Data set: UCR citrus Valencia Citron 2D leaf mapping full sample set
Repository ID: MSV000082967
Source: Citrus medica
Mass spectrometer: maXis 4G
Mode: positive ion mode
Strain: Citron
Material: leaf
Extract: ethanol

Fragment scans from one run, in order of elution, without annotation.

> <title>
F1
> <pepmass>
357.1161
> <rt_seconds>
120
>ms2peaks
357.114 | 999
355.286 | 74
334.112 | 96
323.093 | 64
313.160 | 74
287.084 | 74
229.208 | 90
202.071 | 64
191.070 | 58
159.035 | 80
151.039 | 48
147.043 | 275
122.036 | 54
103.073 | 83
$$$$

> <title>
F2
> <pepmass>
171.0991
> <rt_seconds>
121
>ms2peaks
171.100 | 999
148.069 | 129
148.018 | 125
147.033 | 105
140.038 | 44
128.953 | 101
88.953 | 113
$$$$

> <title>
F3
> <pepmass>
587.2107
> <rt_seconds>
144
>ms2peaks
587.207 | 999
584.204 | 63
525.211 | 108
506.138 | 86
472.206 | 102
462.175 | 66
459.198 | 83
445.163 | 69
441.194 | 155
385.121 | 135
383.175 | 72
311.103 | 66
308.115 | 80
304.093 | 72
243.118 | 66
241.020 | 72
237.093 | 61
229.161 | 66
205.108 | 88
199.143 | 72
177.066 | 86
85.029 | 63
$$$$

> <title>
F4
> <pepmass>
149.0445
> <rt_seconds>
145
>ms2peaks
114.007 | 999
95.058 | 874
$$$$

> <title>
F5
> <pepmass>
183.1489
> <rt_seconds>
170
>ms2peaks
177.983 | 43
159.969 | 212
157.145 | 153
156.981 | 46
156.138 | 999
155.049 | 62
148.976 | 115
143.972 | 54
141.959 | 112
131.046 | 99
113.962 | 54
113.055 | 51
90.945 | 67
$$$$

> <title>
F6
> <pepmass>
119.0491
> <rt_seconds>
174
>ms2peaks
119.047 | 999
102.011 | 52
91.055 | 89
$$$$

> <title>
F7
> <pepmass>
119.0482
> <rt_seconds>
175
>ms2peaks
119.049 | 999
91.054 | 159
$$$$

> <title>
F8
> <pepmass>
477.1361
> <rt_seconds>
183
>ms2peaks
477.143 | 999
454.025 | 104
434.146 | 168
433.147 | 352
433.048 | 132
431.159 | 96
379.008 | 76
373.131 | 108
367.062 | 120
354.110 | 72
341.041 | 144
337.070 | 84
314.967 | 80
304.023 | 72
257.036 | 92
239.011 | 76
229.124 | 100
187.115 | 92
178.055 | 92
147.988 | 96
147.042 | 100
145.029 | 72
$$$$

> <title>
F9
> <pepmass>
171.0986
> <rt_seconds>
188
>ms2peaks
171.101 | 999
155.072 | 85
149.942 | 85
129.161 | 42
125.096 | 64
$$$$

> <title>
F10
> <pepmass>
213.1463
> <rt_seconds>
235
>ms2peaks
213.149 | 999
207.066 | 42
200.097 | 76
196.110 | 58
195.126 | 45
191.101 | 116
177.008 | 123
174.989 | 47
174.056 | 54
171.125 | 56
169.008 | 54
162.003 | 47
159.071 | 49
152.081 | 49
149.099 | 98
143.998 | 47
136.164 | 42
135.134 | 105
135.117 | 198
117.996 | 58
116.003 | 49
93.062 | 45
$$$$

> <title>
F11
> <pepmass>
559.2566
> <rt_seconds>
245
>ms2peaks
559.252 | 999
533.747 | 108
499.069 | 116
455.265 | 116
440.991 | 112
415.210 | 194
406.241 | 112
401.160 | 168
335.123 | 159
281.157 | 146
246.163 | 172
234.137 | 142
223.113 | 181
223.054 | 121
203.113 | 108
201.131 | 146
189.046 | 116
187.106 | 108
186.096 | 134
159.113 | 121
157.011 | 125
85.026 | 125
$$$$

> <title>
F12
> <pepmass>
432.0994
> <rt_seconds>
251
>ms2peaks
395.303 | 22
368.167 | 24
347.081 | 37
338.075 | 181
335.971 | 23
329.062 | 29
325.130 | 28
305.078 | 31
285.038 | 24
253.048 | 36
252.997 | 23
251.153 | 25
248.054 | 28
247.062 | 135
244.041 | 58
229.047 | 999
223.169 | 23
222.802 | 28
209.064 | 35
208.069 | 115
207.066 | 586
164.043 | 26
$$$$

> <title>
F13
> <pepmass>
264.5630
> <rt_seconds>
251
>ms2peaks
253.054 | 163
244.053 | 566
238.041 | 47
235.271 | 133
229.044 | 99
210.039 | 107
207.069 | 999
207.038 | 81
206.053 | 193
203.032 | 56
193.054 | 159
191.026 | 60
188.034 | 94
178.068 | 69
176.026 | 107
121.064 | 73
95.086 | 116
$$$$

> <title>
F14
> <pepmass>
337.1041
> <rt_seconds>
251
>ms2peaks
337.099 | 999
334.030 | 141
329.068 | 156
325.163 | 146
324.117 | 141
320.702 | 166
316.954 | 317
311.875 | 180
304.073 | 161
299.948 | 171
289.093 | 161
285.037 | 156
253.055 | 887
252.032 | 302
247.054 | 210
244.791 | 161
244.051 | 151
236.064 | 190
229.049 | 560
207.062 | 960
178.061 | 146
135.109 | 136
$$$$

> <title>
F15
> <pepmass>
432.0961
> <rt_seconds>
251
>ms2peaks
339.078 | 25
338.241 | 35
338.074 | 166
328.032 | 40
327.202 | 26
284.856 | 32
253.059 | 43
248.075 | 26
247.059 | 132
244.063 | 48
235.163 | 37
230.009 | 30
229.046 | 999
227.026 | 32
225.101 | 26
223.138 | 29
208.059 | 27
207.065 | 393
207.036 | 36
163.075 | 84
151.071 | 32
147.044 | 26
$$$$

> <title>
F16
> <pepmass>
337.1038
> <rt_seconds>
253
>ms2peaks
337.107 | 999
335.192 | 143
335.135 | 181
327.941 | 119
326.652 | 133
325.129 | 143
322.063 | 166
317.220 | 119
298.018 | 124
280.112 | 128
272.124 | 205
264.082 | 152
251.946 | 166
243.034 | 128
234.097 | 157
215.022 | 166
207.066 | 124
202.106 | 214
191.024 | 109
129.058 | 147
125.044 | 152
125.033 | 105
$$$$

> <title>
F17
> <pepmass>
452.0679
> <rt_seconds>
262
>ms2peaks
355.024 | 46
353.047 | 113
320.898 | 40
301.100 | 32
280.998 | 33
280.017 | 38
257.043 | 282
251.746 | 32
246.738 | 51
245.052 | 33
244.961 | 45
242.901 | 40
240.035 | 55
239.032 | 999
237.153 | 74
235.121 | 33
233.075 | 39
218.053 | 114
217.049 | 640
202.023 | 126
179.024 | 33
136.990 | 38
$$$$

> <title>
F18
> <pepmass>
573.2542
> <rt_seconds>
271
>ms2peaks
573.255 | 999
571.714 | 51
543.183 | 36
485.196 | 48
469.100 | 91
466.893 | 54
464.003 | 33
420.335 | 67
407.946 | 54
405.968 | 39
351.759 | 106
306.126 | 76
298.001 | 112
297.875 | 64
294.896 | 79
293.173 | 42
277.008 | 51
227.141 | 64
224.096 | 85
219.065 | 54
211.870 | 64
$$$$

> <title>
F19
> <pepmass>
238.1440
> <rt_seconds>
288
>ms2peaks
238.145 | 999
234.062 | 13
227.036 | 15
226.043 | 68
225.045 | 118
224.992 | 13
223.057 | 31
222.018 | 22
217.983 | 17
217.068 | 16
215.993 | 14
207.032 | 30
187.064 | 14
180.127 | 14
179.126 | 55
178.123 | 525
178.074 | 13
167.027 | 13
162.087 | 13
151.024 | 15
148.074 | 44
136.110 | 26
$$$$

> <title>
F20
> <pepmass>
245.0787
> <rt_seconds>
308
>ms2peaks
245.082 | 999
229.067 | 110
225.058 | 81
218.028 | 97
212.101 | 97
204.971 | 100
203.034 | 85
195.047 | 78
184.065 | 110
181.158 | 97
175.011 | 97
171.099 | 78
166.044 | 88
163.027 | 81
158.025 | 150
157.017 | 100
153.023 | 85
152.052 | 78
125.100 | 94
116.995 | 97
97.064 | 97
95.045 | 81
$$$$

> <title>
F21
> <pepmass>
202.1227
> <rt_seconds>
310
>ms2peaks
202.122 | 999
198.017 | 145
194.088 | 102
193.113 | 136
183.170 | 106
182.076 | 157
177.974 | 111
176.971 | 106
170.065 | 179
162.096 | 106
161.087 | 123
143.000 | 153
138.067 | 102
138.021 | 179
137.095 | 128
136.951 | 123
135.010 | 111
128.053 | 106
123.040 | 94
121.063 | 106
121.048 | 94
97.063 | 123
$$$$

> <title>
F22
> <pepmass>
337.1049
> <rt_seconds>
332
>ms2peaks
337.102 | 999
334.353 | 69
329.916 | 77
324.178 | 114
301.005 | 73
297.022 | 73
292.119 | 69
289.161 | 143
288.019 | 73
276.101 | 98
264.982 | 82
261.093 | 90
260.895 | 82
258.946 | 106
253.076 | 65
241.046 | 94
228.890 | 69
221.104 | 86
211.136 | 94
197.021 | 65
168.073 | 82
134.937 | 114
$$$$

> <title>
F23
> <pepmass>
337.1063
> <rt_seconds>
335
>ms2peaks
337.106 | 999
334.928 | 74
329.966 | 68
322.991 | 97
319.183 | 74
319.009 | 65
313.890 | 85
310.007 | 108
284.902 | 57
269.084 | 60
267.057 | 71
257.008 | 60
254.032 | 65
252.885 | 63
237.044 | 65
234.924 | 63
231.060 | 71
230.940 | 100
203.013 | 57
199.132 | 63
125.030 | 71
117.060 | 65
$$$$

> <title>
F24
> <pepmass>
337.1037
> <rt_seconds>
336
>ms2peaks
337.100 | 999
325.215 | 139
323.156 | 122
311.677 | 156
310.920 | 113
302.016 | 113
301.071 | 104
295.197 | 143
295.078 | 91
286.032 | 161
285.068 | 126
280.925 | 91
269.138 | 100
261.024 | 130
258.067 | 117
257.097 | 104
246.991 | 104
237.035 | 122
230.009 | 126
218.049 | 96
193.133 | 113
147.045 | 135
$$$$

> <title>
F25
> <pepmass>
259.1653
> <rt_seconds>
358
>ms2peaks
259.167 | 999
252.048 | 120
241.153 | 158
213.108 | 91
213.005 | 120
196.072 | 102
195.971 | 109
194.034 | 102
193.052 | 127
192.105 | 102
188.972 | 120
182.976 | 123
182.084 | 84
170.104 | 102
164.077 | 127
161.986 | 95
158.994 | 98
158.018 | 113
147.043 | 109
140.996 | 81
116.995 | 81
83.021 | 84
$$$$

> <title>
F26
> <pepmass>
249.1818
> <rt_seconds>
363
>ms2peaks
249.183 | 999
247.075 | 53
244.092 | 69
240.946 | 61
239.108 | 69
226.017 | 67
223.154 | 51
221.048 | 64
218.997 | 80
217.110 | 64
203.083 | 53
200.971 | 64
192.997 | 77
190.994 | 88
190.931 | 72
189.921 | 80
186.955 | 96
174.051 | 64
155.100 | 51
147.048 | 77
146.995 | 64
145.022 | 72
$$$$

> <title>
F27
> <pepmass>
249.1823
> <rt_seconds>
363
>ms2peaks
249.183 | 999
245.103 | 120
242.107 | 81
241.143 | 179
238.946 | 179
234.170 | 120
224.054 | 166
224.027 | 85
223.081 | 90
213.147 | 115
207.946 | 184
187.120 | 120
184.032 | 107
177.018 | 120
176.015 | 94
168.980 | 90
153.013 | 94
151.977 | 98
148.009 | 188
143.002 | 128
135.042 | 137
131.006 | 128
$$$$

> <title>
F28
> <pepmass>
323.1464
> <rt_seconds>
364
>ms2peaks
323.150 | 999
321.216 | 80
301.992 | 68
277.195 | 53
220.907 | 100
190.957 | 65
143.100 | 86
99.039 | 112
74.936 | 71
$$$$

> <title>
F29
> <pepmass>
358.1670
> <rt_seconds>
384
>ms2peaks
358.165 | 999
317.176 | 79
311.037 | 38
310.051 | 43
293.052 | 65
277.137 | 107
260.955 | 40
253.031 | 25
246.035 | 19
228.060 | 57
219.049 | 49
170.036 | 32
158.994 | 25
157.037 | 33
156.031 | 24
150.015 | 28
143.000 | 22
131.009 | 17
109.029 | 38
93.065 | 32
81.029 | 19
$$$$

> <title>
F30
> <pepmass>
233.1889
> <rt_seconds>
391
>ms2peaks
233.190 | 999
226.215 | 67
217.161 | 148
201.113 | 56
190.966 | 51
139.981 | 67
$$$$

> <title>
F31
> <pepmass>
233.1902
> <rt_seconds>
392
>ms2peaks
233.191 | 999
224.029 | 114
215.190 | 104
212.042 | 104
211.073 | 159
211.021 | 123
205.005 | 127
193.038 | 118
192.846 | 127
185.026 | 104
183.912 | 109
179.006 | 132
178.053 | 145
171.011 | 141
170.983 | 104
160.964 | 104
159.012 | 118
134.013 | 127
133.016 | 118
128.022 | 150
117.089 | 141
90.979 | 95
$$$$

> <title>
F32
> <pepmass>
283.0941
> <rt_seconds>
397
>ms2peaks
283.096 | 999
276.066 | 134
258.921 | 112
244.055 | 104
243.917 | 112
242.054 | 117
232.027 | 125
227.094 | 112
220.172 | 95
215.032 | 125
214.852 | 121
209.912 | 99
202.070 | 121
171.110 | 112
169.988 | 112
159.104 | 95
148.063 | 164
147.032 | 99
124.041 | 108
123.117 | 99
87.078 | 95
83.084 | 138
$$$$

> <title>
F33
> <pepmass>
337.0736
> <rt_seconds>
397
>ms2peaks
337.074 | 999
335.229 | 71
335.170 | 66
322.944 | 52
311.071 | 35
307.944 | 45
299.061 | 35
290.076 | 33
282.978 | 45
280.825 | 38
273.047 | 42
252.108 | 45
247.198 | 42
247.156 | 42
220.028 | 36
205.916 | 38
194.058 | 42
193.047 | 33
183.028 | 36
181.030 | 42
166.954 | 44
152.116 | 55
$$$$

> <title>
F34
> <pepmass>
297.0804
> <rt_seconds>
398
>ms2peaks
290.951 | 491
284.046 | 245
283.031 | 999
281.054 | 561
267.009 | 403
265.024 | 280
249.001 | 683
227.040 | 298
225.045 | 526
223.042 | 614
219.056 | 421
212.870 | 508
207.099 | 368
207.022 | 491
205.037 | 683
192.915 | 210
191.020 | 386
167.060 | 438
119.048 | 438
$$$$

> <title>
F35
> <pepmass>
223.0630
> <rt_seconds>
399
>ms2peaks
223.060 | 999
219.058 | 220
217.985 | 176
217.075 | 252
199.995 | 154
195.122 | 209
195.032 | 395
190.999 | 187
190.950 | 230
177.012 | 187
173.139 | 241
164.942 | 176
163.075 | 176
159.946 | 307
153.962 | 318
143.997 | 296
142.014 | 220
92.953 | 209
83.085 | 384
$$$$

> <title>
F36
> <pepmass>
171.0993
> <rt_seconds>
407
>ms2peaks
171.098 | 999
160.080 | 102
149.940 | 49
147.940 | 87
132.960 | 106
131.929 | 94
111.081 | 68
109.964 | 121
90.901 | 75
$$$$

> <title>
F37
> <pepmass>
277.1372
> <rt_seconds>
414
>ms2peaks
251.045 | 136
248.805 | 162
227.012 | 120
217.030 | 162
213.078 | 126
185.034 | 330
182.970 | 173
173.010 | 126
167.023 | 204
167.004 | 141
159.998 | 120
157.062 | 146
156.033 | 999
149.011 | 434
147.034 | 251
140.897 | 99
132.900 | 110
131.002 | 450
108.085 | 78
105.022 | 183
103.025 | 220
81.069 | 194
$$$$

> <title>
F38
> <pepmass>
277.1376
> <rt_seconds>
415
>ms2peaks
277.138 | 999
273.130 | 42
245.033 | 89
243.100 | 49
203.028 | 45
197.116 | 47
197.020 | 58
194.982 | 60
191.021 | 47
187.105 | 44
156.036 | 384
152.984 | 38
149.013 | 314
147.034 | 105
144.985 | 69
134.993 | 40
134.019 | 62
131.004 | 205
112.983 | 49
111.082 | 58
97.024 | 87
79.054 | 38
$$$$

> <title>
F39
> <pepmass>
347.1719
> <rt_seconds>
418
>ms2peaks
347.171 | 999
345.174 | 46
335.279 | 54
321.028 | 42
315.682 | 82
312.877 | 71
295.132 | 52
286.924 | 48
277.004 | 50
237.062 | 46
228.049 | 61
218.953 | 42
209.048 | 81
208.054 | 44
205.001 | 52
184.987 | 40
181.031 | 40
159.000 | 69
156.035 | 46
128.964 | 58
111.020 | 59
90.979 | 50
$$$$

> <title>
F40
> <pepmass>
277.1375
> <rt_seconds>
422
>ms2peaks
277.139 | 999
275.293 | 110
256.117 | 76
228.912 | 91
205.016 | 125
200.984 | 76
191.032 | 68
185.038 | 64
184.923 | 98
167.024 | 87
165.057 | 95
156.034 | 503
149.004 | 95
144.974 | 106
142.999 | 102
131.008 | 136
121.101 | 102
118.020 | 98
113.995 | 79
111.017 | 117
95.085 | 98
81.075 | 151
$$$$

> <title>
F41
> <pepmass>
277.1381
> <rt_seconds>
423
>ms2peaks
277.138 | 999
242.036 | 72
233.040 | 88
221.024 | 75
217.035 | 156
215.183 | 81
203.026 | 88
191.025 | 91
160.986 | 78
156.030 | 208
149.130 | 124
149.013 | 553
146.098 | 65
135.114 | 107
132.003 | 75
131.003 | 205
121.100 | 98
119.017 | 130
116.008 | 78
95.083 | 172
83.088 | 72
81.070 | 137
$$$$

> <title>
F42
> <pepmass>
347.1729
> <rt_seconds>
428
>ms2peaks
347.170 | 999
322.887 | 71
313.216 | 81
311.064 | 86
275.147 | 109
258.994 | 105
196.969 | 109
177.003 | 133
167.985 | 124
156.027 | 114
149.013 | 86
114.971 | 162
$$$$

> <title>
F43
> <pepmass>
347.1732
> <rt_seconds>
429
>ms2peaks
347.174 | 999
342.872 | 44
337.097 | 35
311.077 | 41
305.066 | 39
304.108 | 35
303.106 | 44
287.151 | 45
282.015 | 46
277.218 | 39
275.146 | 102
266.159 | 70
261.955 | 42
250.013 | 51
245.041 | 42
228.052 | 39
219.049 | 46
179.030 | 54
177.088 | 52
156.036 | 125
140.985 | 35
133.992 | 38
$$$$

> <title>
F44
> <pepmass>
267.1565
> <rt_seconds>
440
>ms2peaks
267.154 | 999
262.996 | 111
256.886 | 90
246.886 | 70
244.958 | 61
242.860 | 90
225.227 | 65
218.061 | 102
214.787 | 127
209.115 | 70
206.898 | 65
200.070 | 127
192.016 | 94
177.095 | 98
160.091 | 123
159.010 | 82
154.943 | 70
152.007 | 192
150.900 | 102
148.043 | 102
133.059 | 98
121.101 | 106
$$$$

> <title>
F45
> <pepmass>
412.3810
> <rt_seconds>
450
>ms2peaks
412.382 | 999
395.320 | 24
391.132 | 19
385.857 | 29
367.871 | 22
359.243 | 22
331.974 | 21
324.064 | 24
317.917 | 34
314.304 | 34
313.293 | 37
313.082 | 18
312.292 | 254
303.897 | 37
272.254 | 25
255.233 | 109
225.893 | 24
196.103 | 23
194.033 | 18
107.965 | 31
107.085 | 48
87.043 | 28
$$$$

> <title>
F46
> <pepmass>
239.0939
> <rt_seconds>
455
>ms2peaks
239.094 | 999
235.955 | 38
228.025 | 58
227.068 | 70
223.085 | 83
221.147 | 143
221.087 | 205
219.188 | 45
217.032 | 68
211.125 | 60
203.180 | 53
190.052 | 83
185.977 | 50
181.162 | 50
179.128 | 85
166.165 | 50
164.064 | 53
151.012 | 60
135.036 | 60
126.966 | 43
126.948 | 63
75.025 | 88
$$$$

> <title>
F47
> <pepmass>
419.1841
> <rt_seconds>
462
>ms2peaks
419.182 | 999
405.171 | 68
399.250 | 42
395.101 | 46
390.179 | 62
389.120 | 44
385.855 | 70
382.948 | 64
381.722 | 48
375.856 | 57
350.022 | 57
339.121 | 55
328.985 | 55
319.201 | 48
310.963 | 70
309.929 | 48
305.241 | 57
294.181 | 64
269.186 | 73
261.216 | 40
101.019 | 46
80.951 | 55
$$$$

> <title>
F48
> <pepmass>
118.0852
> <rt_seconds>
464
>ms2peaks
118.084 | 999
118.067 | 152
118.051 | 147
117.955 | 97
117.920 | 78
$$$$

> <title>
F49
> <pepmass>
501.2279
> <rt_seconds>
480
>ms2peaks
501.231 | 999
498.244 | 65
483.221 | 81
473.204 | 134
465.995 | 61
462.884 | 57
457.856 | 90
418.968 | 57
412.006 | 57
398.404 | 73
384.397 | 59
368.012 | 57
365.125 | 57
335.960 | 85
283.090 | 61
281.098 | 55
275.018 | 77
238.997 | 57
192.956 | 63
147.004 | 55
87.041 | 73
85.073 | 61
$$$$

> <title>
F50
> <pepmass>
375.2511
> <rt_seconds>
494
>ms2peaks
375.254 | 999
373.314 | 245
191.177 | 72
170.031 | 76
153.130 | 72
$$$$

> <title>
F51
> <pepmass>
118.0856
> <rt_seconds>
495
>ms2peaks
118.085 | 999
94.944 | 108
$$$$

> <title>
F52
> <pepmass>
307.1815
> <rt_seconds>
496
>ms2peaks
307.184 | 999
288.974 | 140
281.897 | 76
272.013 | 72
262.223 | 95
258.978 | 84
258.866 | 91
258.176 | 65
238.933 | 91
235.931 | 87
233.934 | 106
229.979 | 106
216.011 | 72
206.007 | 91
192.949 | 114
162.134 | 122
161.131 | 695
161.112 | 118
147.055 | 266
146.121 | 84
125.068 | 110
90.950 | 76
$$$$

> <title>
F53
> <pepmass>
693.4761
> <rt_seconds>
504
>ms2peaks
693.478 | 999
690.912 | 46
690.544 | 36
641.128 | 32
628.243 | 38
595.261 | 49
559.232 | 38
553.489 | 34
516.999 | 42
479.078 | 40
438.187 | 30
425.264 | 34
404.930 | 34
392.982 | 25
369.253 | 30
335.913 | 32
326.018 | 38
299.820 | 59
240.152 | 38
181.087 | 48
123.088 | 34
118.974 | 42
$$$$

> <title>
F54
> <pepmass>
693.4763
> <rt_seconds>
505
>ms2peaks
693.477 | 999
690.726 | 20
689.511 | 31
672.492 | 27
617.775 | 23
616.149 | 37
591.258 | 35
537.154 | 25
463.086 | 20
423.279 | 30
402.919 | 22
365.840 | 21
354.134 | 19
325.112 | 21
301.276 | 20
217.151 | 22
205.190 | 33
193.143 | 20
171.096 | 35
97.101 | 25
97.059 | 27
89.060 | 39
$$$$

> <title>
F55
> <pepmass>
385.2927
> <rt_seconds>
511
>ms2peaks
385.291 | 999
238.175 | 22
213.005 | 14
183.096 | 24
178.027 | 29
$$$$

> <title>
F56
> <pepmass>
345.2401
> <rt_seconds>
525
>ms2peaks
345.243 | 999
343.670 | 110
321.861 | 67
320.133 | 90
312.082 | 93
309.103 | 80
306.926 | 77
299.214 | 70
299.117 | 87
294.961 | 120
294.135 | 70
293.036 | 127
270.977 | 87
262.884 | 63
258.904 | 73
212.980 | 83
183.049 | 107
174.026 | 73
170.005 | 103
147.040 | 63
125.983 | 77
99.979 | 63
$$$$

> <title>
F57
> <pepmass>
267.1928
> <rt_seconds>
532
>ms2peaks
267.191 | 999
264.987 | 117
261.880 | 98
259.075 | 142
251.202 | 84
251.100 | 95
241.934 | 98
241.305 | 91
238.151 | 102
229.859 | 106
212.147 | 120
211.095 | 102
205.877 | 77
197.133 | 113
188.074 | 120
168.034 | 80
167.107 | 69
147.045 | 77
145.095 | 95
139.004 | 87
99.080 | 87
91.037 | 113
$$$$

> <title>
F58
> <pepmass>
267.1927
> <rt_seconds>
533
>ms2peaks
267.196 | 999
265.152 | 73
264.132 | 104
262.942 | 81
262.012 | 73
261.132 | 81
251.088 | 81
245.104 | 115
238.015 | 77
214.076 | 108
210.012 | 135
203.034 | 85
197.981 | 77
194.134 | 127
189.003 | 73
186.089 | 115
183.016 | 96
178.969 | 115
173.132 | 92
116.974 | 77
95.049 | 111
74.931 | 73
$$$$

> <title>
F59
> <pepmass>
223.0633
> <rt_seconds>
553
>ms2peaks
223.067 | 999
221.149 | 244
211.047 | 107
209.081 | 143
193.008 | 196
190.987 | 143
183.039 | 143
178.923 | 166
176.024 | 101
165.096 | 202
158.018 | 113
157.098 | 119
115.935 | 107
81.071 | 143
$$$$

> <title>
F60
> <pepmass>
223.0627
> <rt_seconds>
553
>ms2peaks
223.063 | 999
221.150 | 446
217.124 | 287
216.104 | 223
213.921 | 202
212.142 | 468
209.011 | 425
207.039 | 330
203.130 | 436
199.147 | 213
188.964 | 340
185.222 | 213
183.987 | 234
181.212 | 255
177.954 | 244
171.008 | 213
161.073 | 223
159.940 | 234
158.954 | 244
151.039 | 213
131.994 | 181
119.970 | 276
$$$$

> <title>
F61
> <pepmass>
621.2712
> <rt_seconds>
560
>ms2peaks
621.270 | 999
593.279 | 87
549.252 | 74
548.250 | 59
547.229 | 61
522.284 | 32
520.256 | 29
519.261 | 39
503.238 | 30
501.197 | 28
477.289 | 28
474.209 | 33
461.184 | 27
460.224 | 43
448.217 | 62
447.217 | 33
433.204 | 26
417.168 | 30
390.145 | 27
247.121 | 30
126.093 | 29
105.075 | 28
$$$$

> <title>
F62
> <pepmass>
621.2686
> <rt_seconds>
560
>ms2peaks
621.270 | 999
594.270 | 31
583.901 | 32
567.811 | 34
549.250 | 34
548.232 | 55
547.216 | 53
528.225 | 39
521.253 | 70
519.251 | 46
505.217 | 59
504.227 | 31
502.244 | 30
482.970 | 38
461.191 | 45
460.184 | 38
447.214 | 42
445.207 | 31
433.176 | 35
368.411 | 29
308.077 | 32
305.094 | 38
$$$$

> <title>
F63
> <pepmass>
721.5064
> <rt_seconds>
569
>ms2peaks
721.510 | 999
718.800 | 47
717.558 | 25
685.445 | 41
673.062 | 41
616.788 | 39
566.271 | 51
559.449 | 54
542.397 | 58
541.732 | 31
541.398 | 99
495.176 | 39
481.998 | 37
433.161 | 31
392.788 | 52
335.272 | 41
335.256 | 31
333.017 | 47
281.173 | 122
214.995 | 43
147.115 | 31
93.069 | 45
$$$$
